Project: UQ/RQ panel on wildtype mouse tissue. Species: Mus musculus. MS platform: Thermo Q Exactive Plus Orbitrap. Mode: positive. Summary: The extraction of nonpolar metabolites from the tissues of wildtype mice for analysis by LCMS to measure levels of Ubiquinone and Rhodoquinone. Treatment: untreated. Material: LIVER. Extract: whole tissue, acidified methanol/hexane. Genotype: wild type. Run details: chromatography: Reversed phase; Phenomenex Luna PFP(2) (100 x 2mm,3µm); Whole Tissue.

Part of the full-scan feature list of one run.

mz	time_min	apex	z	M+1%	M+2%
798.531	10.05	1.6e4	-	-	-
820.573	10.06	2.7e4	-	-	-
823.552	10.06	2.2e4	-	-	-
906.605	10.06	2.1e4	-	-	-
964.518	10.06	1.9e4	-	-	-
850.469	10.06	2.7e4	1	53	-
926.516	10.06	1.8e4	-	-	-
923.502	10.06	1.6e4	-	-	-
877.572	10.06	3.4e4	-	-	-
764.747	10.06	3.4e4	-	-	-
897.481	10.06	2.3e4	-	-	-
848.477	10.06	2.3e4	1	52	-
778.474	10.07	2.1e4	1	71	-
925.516	10.07	2.2e4	-	-	-
874.490	10.07	2.0e4	-	-	-
878.578	10.08	1.8e4	-	-	-
818.441	10.09	3.7e4	-	-	-
820.442	10.09	2.7e4	-	-	-
849.466	10.09	2.3e4	-	-	-
898.481	10.09	1.6e4	-	-	-
890.443	10.09	2.3e4	-	-	-
855.422	10.09	1.9e4	-	-	-
822.443	10.09	1.5e4	-	-	-
856.418	10.10	2.3e4	-	-	-
849.477	10.10	2.2e4	-	-	-
865.447	10.11	2.5e4	-	-	-
889.583	10.11	2.2e4	-	-	-
795.573	10.11	1.8e4	-	-	-
750.525	10.11	1.6e4	-	-	-
778.585	10.11	2.8e4	-	-	-
886.574	10.11	2.3e4	-	-	-
910.540	10.11	2.0e4	-	-	-
875.498	10.11	1.5e4	-	-	-
855.410	10.11	1.9e4	-	-	-
880.447	10.11	1.9e4	-	-	-
703.569	10.11	1.7e4	-	-	-
850.478	10.12	2.0e4	-	-	-
856.406	10.12	2.2e4	-	-	-
890.466	10.12	1.6e4	-	-	-
838.564	10.12	3.0e4	-	-	-
